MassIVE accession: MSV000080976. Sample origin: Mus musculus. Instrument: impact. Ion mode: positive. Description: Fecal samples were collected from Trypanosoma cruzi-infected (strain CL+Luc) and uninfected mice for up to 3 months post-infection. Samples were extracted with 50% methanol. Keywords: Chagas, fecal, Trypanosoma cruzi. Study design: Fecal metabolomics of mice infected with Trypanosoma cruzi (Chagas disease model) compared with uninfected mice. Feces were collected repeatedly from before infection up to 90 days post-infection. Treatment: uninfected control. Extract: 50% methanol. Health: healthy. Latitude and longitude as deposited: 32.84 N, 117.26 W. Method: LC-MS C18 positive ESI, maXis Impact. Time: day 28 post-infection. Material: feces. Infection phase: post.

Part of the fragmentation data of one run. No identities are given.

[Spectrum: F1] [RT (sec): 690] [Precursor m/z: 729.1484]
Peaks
706.153 (224)
706.488 (265)
706.822 (166)
707.155 (83)
725.500 (605)
725.834 (999)
726.170 (758)
726.504 (348)
726.838 (156)
727.173 (45)

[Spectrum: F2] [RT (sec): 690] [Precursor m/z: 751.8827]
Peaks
409.271 (567)
424.276 (526)
438.292 (555)
453.298 (548)
467.312 (664)
482.318 (624)
511.337 (578)
725.501 (708)
725.833 (999)
726.165 (757)

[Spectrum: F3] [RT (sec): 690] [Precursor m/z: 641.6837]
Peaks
467.312 (70)
467.813 (56)
496.331 (68)
505.321 (63)
534.345 (61)
563.368 (49)
621.412 (51)
622.421 (52)
639.394 (63)
641.681 (999)

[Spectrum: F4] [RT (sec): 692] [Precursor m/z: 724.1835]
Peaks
438.292 (198)
467.312 (223)
496.334 (201)
679.463 (190)
706.153 (290)
706.488 (289)
720.830 (721)
721.163 (999)
721.497 (659)
721.832 (296)

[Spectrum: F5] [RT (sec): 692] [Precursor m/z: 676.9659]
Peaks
117.096 (912)
177.117 (471)
489.327 (531)
496.338 (465)
525.351 (522)
641.444 (527)
656.440 (483)
674.461 (692)
674.705 (999)
675.450 (733)

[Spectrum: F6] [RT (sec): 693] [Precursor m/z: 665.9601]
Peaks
226.955 (474)
417.268 (313)
438.288 (302)
467.308 (317)
663.446 (912)
663.695 (999)
663.944 (623)
664.197 (329)
664.448 (315)
665.958 (503)

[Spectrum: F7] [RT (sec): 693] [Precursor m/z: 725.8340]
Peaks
409.270 (73)
438.290 (98)
447.295 (73)
467.311 (84)
496.331 (78)
505.337 (60)
679.460 (68)
706.153 (83)
706.486 (99)
725.834 (999)

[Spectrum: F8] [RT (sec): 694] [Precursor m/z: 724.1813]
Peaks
438.290 (408)
447.294 (404)
467.311 (410)
496.334 (368)
505.336 (376)
679.461 (400)
706.489 (364)
720.827 (716)
721.162 (999)
721.495 (659)

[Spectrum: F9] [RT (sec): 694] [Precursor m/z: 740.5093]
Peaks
409.271 (49)
431.283 (52)
438.291 (52)
447.295 (42)
460.304 (49)
467.312 (51)
489.323 (43)
679.461 (43)
737.502 (50)
740.510 (999)

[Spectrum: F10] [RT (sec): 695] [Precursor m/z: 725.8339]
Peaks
409.270 (72)
438.290 (82)
447.294 (72)
467.312 (87)
496.332 (71)
505.335 (58)
525.353 (56)
679.462 (74)
706.485 (55)
725.834 (999)

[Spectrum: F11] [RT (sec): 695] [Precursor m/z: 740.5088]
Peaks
409.270 (40)
431.283 (51)
438.291 (43)
447.294 (39)
460.305 (43)
467.310 (42)
489.323 (45)
679.458 (42)
737.501 (52)
740.510 (999)

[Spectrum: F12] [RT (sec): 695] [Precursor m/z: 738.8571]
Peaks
117.095 (994)
175.137 (779)
409.271 (808)
431.282 (808)
438.291 (999)
447.294 (898)
460.304 (900)
467.312 (867)
496.332 (770)
679.461 (790)

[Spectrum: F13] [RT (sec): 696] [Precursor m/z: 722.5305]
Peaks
380.248 (631)
409.271 (793)
438.291 (999)
447.294 (798)
467.312 (897)
496.332 (787)
505.335 (722)
563.377 (645)
679.461 (770)
720.827 (737)

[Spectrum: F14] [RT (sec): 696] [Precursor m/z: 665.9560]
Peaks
117.095 (478)
226.956 (347)
447.296 (503)
460.301 (346)
533.349 (413)
621.414 (367)
663.449 (684)
663.697 (535)
663.943 (606)
665.958 (999)

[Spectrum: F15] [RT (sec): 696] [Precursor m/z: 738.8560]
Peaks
117.095 (999)
175.136 (756)
431.280 (811)
438.291 (857)
447.294 (825)
460.302 (726)
467.309 (699)
489.324 (848)
679.459 (749)
723.486 (692)

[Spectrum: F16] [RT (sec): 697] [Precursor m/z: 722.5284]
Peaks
389.253 (677)
409.270 (795)
438.291 (999)
447.294 (899)
467.312 (934)
496.332 (961)
505.336 (731)
525.353 (647)
621.420 (686)
679.462 (794)

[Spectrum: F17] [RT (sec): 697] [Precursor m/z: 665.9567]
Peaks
117.095 (815)
226.956 (989)
380.249 (670)
438.293 (805)
475.312 (744)
496.332 (592)
554.372 (910)
663.444 (715)
663.690 (646)
665.956 (999)

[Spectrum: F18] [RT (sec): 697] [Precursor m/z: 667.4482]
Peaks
117.095 (85)
226.955 (67)
439.284 (60)
453.292 (51)
460.303 (62)
467.311 (63)
475.307 (50)
525.352 (69)
548.360 (51)
667.449 (999)

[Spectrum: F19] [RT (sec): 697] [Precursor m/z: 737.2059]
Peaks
117.095 (820)
409.270 (867)
431.284 (921)
438.290 (999)
447.294 (884)
460.305 (746)
467.312 (859)
489.323 (938)
496.333 (791)
518.344 (737)

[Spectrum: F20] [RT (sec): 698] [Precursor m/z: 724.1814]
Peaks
409.269 (825)
438.290 (999)
447.294 (927)
467.311 (975)
496.332 (945)
505.336 (815)
525.352 (721)
563.376 (758)
621.418 (807)
679.461 (930)

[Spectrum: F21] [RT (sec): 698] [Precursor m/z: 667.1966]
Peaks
226.955 (70)
438.290 (60)
447.293 (51)
467.308 (55)
496.332 (79)
518.345 (73)
525.348 (72)
526.345 (59)
563.367 (51)
667.198 (999)

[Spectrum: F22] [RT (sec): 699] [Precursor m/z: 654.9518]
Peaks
424.275 (606)
467.308 (622)
482.315 (603)
489.320 (553)
505.327 (651)
511.333 (560)
526.348 (562)
652.438 (999)
652.683 (881)
652.942 (860)

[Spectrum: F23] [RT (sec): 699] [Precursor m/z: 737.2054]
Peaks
117.095 (773)
409.270 (800)
431.282 (842)
438.290 (953)
447.294 (833)
460.303 (999)
467.310 (957)
489.324 (861)
496.332 (886)
518.345 (748)

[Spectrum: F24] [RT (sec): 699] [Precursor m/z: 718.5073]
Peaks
117.095 (761)
409.268 (840)
438.288 (878)
447.294 (999)
467.311 (939)
496.333 (722)
505.336 (869)
563.377 (699)
621.420 (739)
679.459 (751)

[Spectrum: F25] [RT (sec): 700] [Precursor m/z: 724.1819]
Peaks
409.269 (797)
438.290 (813)
447.295 (999)
467.311 (938)
496.332 (836)
505.337 (756)
525.352 (657)
563.377 (699)
621.419 (775)
679.461 (825)

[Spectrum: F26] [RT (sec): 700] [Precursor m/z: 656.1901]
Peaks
117.095 (49)
402.264 (49)
446.285 (69)
467.310 (48)
496.331 (47)
511.839 (49)
540.356 (49)
554.369 (49)
652.683 (52)
656.191 (999)

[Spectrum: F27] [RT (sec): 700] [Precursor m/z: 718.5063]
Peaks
117.095 (883)
409.270 (863)
438.290 (960)
447.295 (999)
467.313 (921)
496.333 (786)
505.334 (972)
563.376 (827)
621.421 (844)
679.463 (776)

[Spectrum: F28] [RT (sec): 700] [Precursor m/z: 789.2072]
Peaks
157.128 (37)
446.289 (41)
447.295 (36)
467.308 (38)
475.309 (37)
504.331 (43)
533.349 (39)
725.501 (34)
740.510 (51)
789.208 (999)

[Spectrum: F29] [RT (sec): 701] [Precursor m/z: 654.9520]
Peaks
117.095 (605)
395.252 (544)
424.275 (543)
438.296 (656)
467.315 (667)
496.333 (999)
525.353 (772)
554.379 (552)
652.433 (760)
652.947 (541)

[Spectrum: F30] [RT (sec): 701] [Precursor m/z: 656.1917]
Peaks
117.096 (63)
409.266 (46)
460.305 (49)
467.311 (62)
482.314 (61)
496.332 (48)
525.355 (64)
554.371 (43)
563.372 (46)
656.192 (999)

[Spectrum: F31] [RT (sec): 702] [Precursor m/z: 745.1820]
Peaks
467.312 (100)
725.501 (917)
725.836 (999)
726.168 (546)
726.503 (247)
726.838 (105)
741.181 (120)
741.513 (400)
741.845 (173)
745.183 (987)

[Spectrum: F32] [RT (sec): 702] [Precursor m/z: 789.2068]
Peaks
117.095 (40)
409.272 (37)
438.294 (41)
446.290 (37)
475.309 (45)
504.329 (39)
591.395 (35)
737.502 (34)
740.507 (41)
789.210 (999)

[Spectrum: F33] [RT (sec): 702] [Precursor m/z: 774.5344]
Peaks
117.095 (42)
438.291 (42)
453.294 (45)
467.310 (45)
482.317 (39)
496.333 (42)
725.499 (84)
725.833 (86)
726.172 (63)
774.533 (999)

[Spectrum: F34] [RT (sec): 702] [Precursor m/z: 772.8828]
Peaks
117.096 (534)
175.137 (462)
424.273 (513)
482.317 (481)
725.499 (877)
725.833 (999)
726.170 (876)
769.525 (474)
769.861 (778)
770.193 (571)

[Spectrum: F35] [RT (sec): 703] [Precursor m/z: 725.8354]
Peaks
409.270 (62)
438.292 (70)
447.295 (57)
467.312 (70)
496.332 (62)
505.338 (48)
525.354 (49)
621.420 (46)
679.464 (60)
725.836 (999)

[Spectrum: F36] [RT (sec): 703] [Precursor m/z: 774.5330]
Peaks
117.096 (42)
424.277 (41)
453.297 (42)
467.310 (40)
482.315 (41)
511.338 (46)
725.504 (75)
725.834 (92)
726.171 (53)
774.534 (999)

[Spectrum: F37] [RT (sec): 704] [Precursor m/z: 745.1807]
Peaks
438.293 (86)
467.313 (91)
725.502 (642)
725.835 (698)
726.171 (423)
726.503 (201)
741.181 (85)
741.515 (235)
741.848 (100)
745.183 (999)

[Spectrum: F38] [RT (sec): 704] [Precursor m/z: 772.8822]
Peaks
117.096 (547)
447.296 (494)
453.295 (583)
482.316 (486)
725.499 (957)
725.836 (999)
726.168 (735)
737.505 (496)
769.523 (483)
769.865 (547)

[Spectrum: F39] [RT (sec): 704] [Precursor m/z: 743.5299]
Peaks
725.501 (172)
725.836 (179)
726.170 (82)
740.177 (700)
740.512 (999)
740.846 (687)
741.180 (340)
741.514 (125)
741.848 (56)

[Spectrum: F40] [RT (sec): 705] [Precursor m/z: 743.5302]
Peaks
467.310 (41)
725.501 (189)
725.837 (165)
726.169 (101)
740.177 (677)
740.511 (999)
740.846 (625)
741.179 (307)
741.513 (127)
741.849 (49)

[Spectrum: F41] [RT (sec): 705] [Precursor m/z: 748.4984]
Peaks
725.500 (421)
725.835 (439)
726.170 (293)
726.503 (166)
726.840 (68)
744.848 (609)
745.182 (999)
745.517 (714)
745.852 (356)
746.187 (140)

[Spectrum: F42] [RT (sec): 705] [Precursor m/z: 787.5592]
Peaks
117.096 (999)
175.136 (868)
409.272 (784)
438.290 (855)
447.297 (799)
475.308 (831)
505.337 (773)
562.372 (748)
621.419 (754)
679.463 (768)

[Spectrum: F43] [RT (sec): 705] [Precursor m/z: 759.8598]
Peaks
402.263 (56)
447.296 (49)
460.308 (45)
467.312 (47)
489.325 (60)
737.505 (46)
740.174 (123)
740.511 (130)
740.841 (75)
759.859 (999)

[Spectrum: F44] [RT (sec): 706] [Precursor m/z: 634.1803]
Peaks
158.966 (95)
226.955 (195)
389.244 (42)
438.289 (56)
496.335 (51)
555.366 (45)
583.401 (45)
630.925 (43)
631.410 (163)
634.180 (999)

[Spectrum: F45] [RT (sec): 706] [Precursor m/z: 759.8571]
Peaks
117.095 (43)
409.268 (51)
460.304 (50)
467.312 (51)
489.324 (60)
496.332 (50)
740.177 (82)
740.510 (71)
740.846 (43)
759.858 (999)

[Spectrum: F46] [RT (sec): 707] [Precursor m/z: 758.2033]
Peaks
117.096 (346)
460.304 (343)
467.311 (316)
737.502 (328)
740.175 (444)
740.510 (328)
754.849 (609)
755.186 (999)
755.521 (700)
755.855 (313)

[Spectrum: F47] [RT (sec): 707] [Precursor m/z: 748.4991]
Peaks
725.501 (279)
725.834 (321)
726.171 (201)
726.504 (115)
744.847 (623)
745.182 (999)
745.517 (676)
745.851 (337)
746.186 (144)
746.520 (63)

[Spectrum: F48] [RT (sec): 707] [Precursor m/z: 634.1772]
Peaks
158.968 (61)
226.955 (164)
380.244 (34)
467.312 (55)
496.328 (41)
525.351 (56)
630.677 (34)
631.403 (69)
632.414 (45)
634.178 (999)

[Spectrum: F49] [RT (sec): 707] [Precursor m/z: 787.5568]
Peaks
117.095 (862)
157.127 (672)
175.136 (999)
233.180 (756)
409.269 (630)
447.295 (676)
496.329 (717)
504.332 (858)
562.367 (650)
737.508 (770)

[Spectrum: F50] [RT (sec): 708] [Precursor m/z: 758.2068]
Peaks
117.096 (629)
431.282 (579)
438.288 (394)
467.312 (711)
489.323 (512)
525.357 (428)
723.488 (399)
754.850 (666)
755.187 (999)
755.521 (681)

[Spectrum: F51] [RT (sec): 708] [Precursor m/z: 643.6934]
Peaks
117.095 (525)
380.748 (479)
402.259 (535)
467.313 (999)
496.333 (549)
525.856 (489)
554.878 (615)
640.414 (994)
640.919 (632)
641.427 (584)

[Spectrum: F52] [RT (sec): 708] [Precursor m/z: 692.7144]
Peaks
117.096 (85)
409.274 (62)
467.306 (78)
496.335 (94)
497.826 (62)
554.373 (82)
689.215 (105)
689.451 (126)
689.710 (63)
692.715 (999)

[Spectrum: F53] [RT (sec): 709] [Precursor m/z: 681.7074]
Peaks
417.267 (93)
467.311 (80)
475.309 (91)
504.328 (85)
677.958 (109)
678.210 (251)
678.458 (295)
678.707 (185)
678.959 (129)
681.712 (999)

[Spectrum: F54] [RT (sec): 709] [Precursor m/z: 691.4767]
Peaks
117.095 (626)
380.250 (465)
447.293 (440)
467.309 (470)
468.306 (367)
496.330 (365)
526.347 (379)
688.953 (657)
689.210 (688)
689.457 (999)

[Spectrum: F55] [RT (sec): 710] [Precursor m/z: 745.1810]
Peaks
409.270 (83)
438.291 (97)
467.311 (88)
496.331 (87)
525.353 (61)
725.498 (166)
725.834 (186)
726.171 (107)
737.503 (62)
745.181 (999)

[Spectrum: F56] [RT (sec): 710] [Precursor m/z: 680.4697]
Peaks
186.128 (253)
446.288 (246)
460.307 (258)
677.408 (895)
677.951 (945)
678.205 (999)
678.453 (920)
678.699 (323)
678.959 (262)
680.468 (473)

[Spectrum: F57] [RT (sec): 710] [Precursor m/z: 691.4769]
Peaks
117.095 (560)
175.137 (469)
525.351 (499)
554.369 (484)
583.396 (467)
678.452 (448)
688.969 (599)
689.206 (891)
689.459 (999)
691.469 (754)

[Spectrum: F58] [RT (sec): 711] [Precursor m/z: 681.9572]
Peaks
409.271 (74)
417.268 (81)
446.291 (106)
475.303 (78)
525.349 (87)
533.352 (88)
554.371 (74)
678.455 (171)
678.709 (87)
681.959 (999)

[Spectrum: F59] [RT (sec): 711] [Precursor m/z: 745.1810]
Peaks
409.269 (67)
438.291 (77)
447.295 (63)
467.311 (90)
496.332 (66)
725.499 (100)
725.833 (98)
726.169 (70)
737.503 (74)
745.181 (999)

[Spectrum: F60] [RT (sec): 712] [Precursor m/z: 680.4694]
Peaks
409.272 (281)
446.289 (284)
496.334 (278)
554.374 (332)
677.409 (976)
677.950 (530)
678.205 (999)
678.455 (869)
678.704 (332)
680.462 (420)
